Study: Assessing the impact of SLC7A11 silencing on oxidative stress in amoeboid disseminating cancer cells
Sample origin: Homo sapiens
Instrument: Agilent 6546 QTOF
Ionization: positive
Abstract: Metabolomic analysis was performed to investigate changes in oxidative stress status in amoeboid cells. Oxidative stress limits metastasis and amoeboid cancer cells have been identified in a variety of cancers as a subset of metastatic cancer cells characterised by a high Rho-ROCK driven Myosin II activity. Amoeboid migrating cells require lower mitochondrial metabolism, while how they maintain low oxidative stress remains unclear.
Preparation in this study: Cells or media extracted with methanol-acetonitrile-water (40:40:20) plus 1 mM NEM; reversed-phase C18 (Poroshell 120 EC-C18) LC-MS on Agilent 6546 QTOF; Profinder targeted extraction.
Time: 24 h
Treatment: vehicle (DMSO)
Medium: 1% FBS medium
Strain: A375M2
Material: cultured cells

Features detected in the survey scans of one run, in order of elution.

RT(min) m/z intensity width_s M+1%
7.16 634.983 1.9e4 11 25
7.16 249.082 1.4e4 20 -
7.16 269.108 1.3e4 28 -
7.16 414.995 1.2e4 8 -
7.16 371.226 1.0e4 8 -
7.16 527.162 1.0e4 7 -
7.16 725.103 8.9e3 8 45
7.16 285.037 8.5e3 22 -
7.16 396.894 8.4e3 44 -
7.16 182.108 8.3e3 9 -
7.16 511.198 7.8e3 6 -
7.16 465.038 7.7e3 10 -
7.16 672.930 7.5e3 10 -
7.16 511.189 7.3e3 6 -
7.16 418.877 7.0e3 30 -
7.16 283.066 6.8e3 10 -
7.16 483.136 6.5e3 8 -
7.16 917.032 5.8e3 7 -
7.17 220.933 3.0e4 32 -
7.17 439.110 2.0e4 7 -
7.17 703.124 1.7e4 7 27
7.17 200.119 1.5e4 11 -
7.17 304.148 1.4e4 10 29
7.17 771.266 1.2e4 5 35
7.17 423.132 7.6e3 6 -
7.17 370.126 7.1e3 14 -
7.17 465.031 7.0e3 12 -
7.17 146.080 6.6e3 19 -
7.17 741.071 6.6e3 8 -
7.17 507.999 6.2e3 12 -
7.19 269.056 2.1e4 20 20
7.19 110.974 1.1e4 22 -
7.19 753.095 7.9e3 14 44
7.19 799.259 5.9e3 8 45
7.19 114.090 5.4e3 13 -
7.21 139.085 2.2e4 18 -
7.21 305.132 1.8e4 14 -
7.21 313.221 1.7e4 9 24
7.21 327.127 8.3e3 13 -
7.21 287.122 6.2e3 10 -
7.22 555.157 2.6e4 9 29
7.22 182.043 2.0e4 9 -
7.22 338.093 1.6e4 6 -
7.22 108.043 1.3e4 18 -
7.22 134.044 1.0e4 6 -
7.22 539.181 9.6e3 8 -
7.22 453.279 8.5e3 6 -
7.22 769.064 6.6e3 14 -
7.22 111.091 5.4e3 19 -
7.24 153.101 2.3e4 19 12
7.24 127.061 2.2e4 8 -
7.24 759.114 1.9e4 7 28
7.24 231.132 1.7e4 8 -
7.24 731.118 1.6e4 13 41
7.24 567.180 1.4e4 7 43
7.24 156.073 1.4e4 8 -
7.24 297.092 1.2e4 7 -
7.24 125.070 1.1e4 7 -
7.24 317.119 1.1e4 19 -
7.24 259.127 1.0e4 18 -
7.24 511.131 9.0e3 9 -
7.24 174.075 8.5e3 9 -
7.24 122.059 8.4e3 16 -
7.24 589.166 7.1e3 6 -
7.24 296.103 6.8e3 10 -
7.24 197.088 5.7e3 15 -
7.26 277.137 3.5e4 6 -
7.26 127.058 3.4e4 20 10
7.26 142.085 3.2e4 15 -
7.26 213.085 2.2e4 6 -
7.26 281.072 1.5e4 8 -
7.26 153.064 1.5e4 26 -
7.26 374.912 1.2e4 24 -
7.26 228.114 1.1e4 8 -
7.26 262.163 1.0e4 7 -
7.26 535.194 9.7e3 8 -
7.26 401.210 8.5e3 5 -
7.26 186.184 8.4e3 5 -
7.26 144.064 7.4e3 9 -
7.26 168.064 7.4e3 11 -
7.26 354.125 6.5e3 9 -
7.26 124.085 6.4e3 18 -
7.26 144.084 5.9e3 11 -
7.26 727.124 5.7e3 7 -
7.26 253.048 5.4e3 26 -
7.26 569.136 5.4e3 5 -
7.27 186.074 2.3e4 7 -
7.27 190.069 9.5e3 8 -
7.29 200.119 1.2e4 7 24
7.31 256.164 1.8e4 15 19
7.31 278.145 1.3e4 15 -
7.32 566.841 9.2e3 60 -
7.32 507.999 6.1e3 47 -
7.32 135.969 5.9e3 15 -
7.32 507.201 5.6e3 15 -
7.34 217.116 2.1e4 17 -
7.34 167.116 6.2e3 18 -
7.34 137.070 6.1e3 16 -
7.34 454.178 5.3e3 9 -
7.34 221.021 5.3e3 15 -
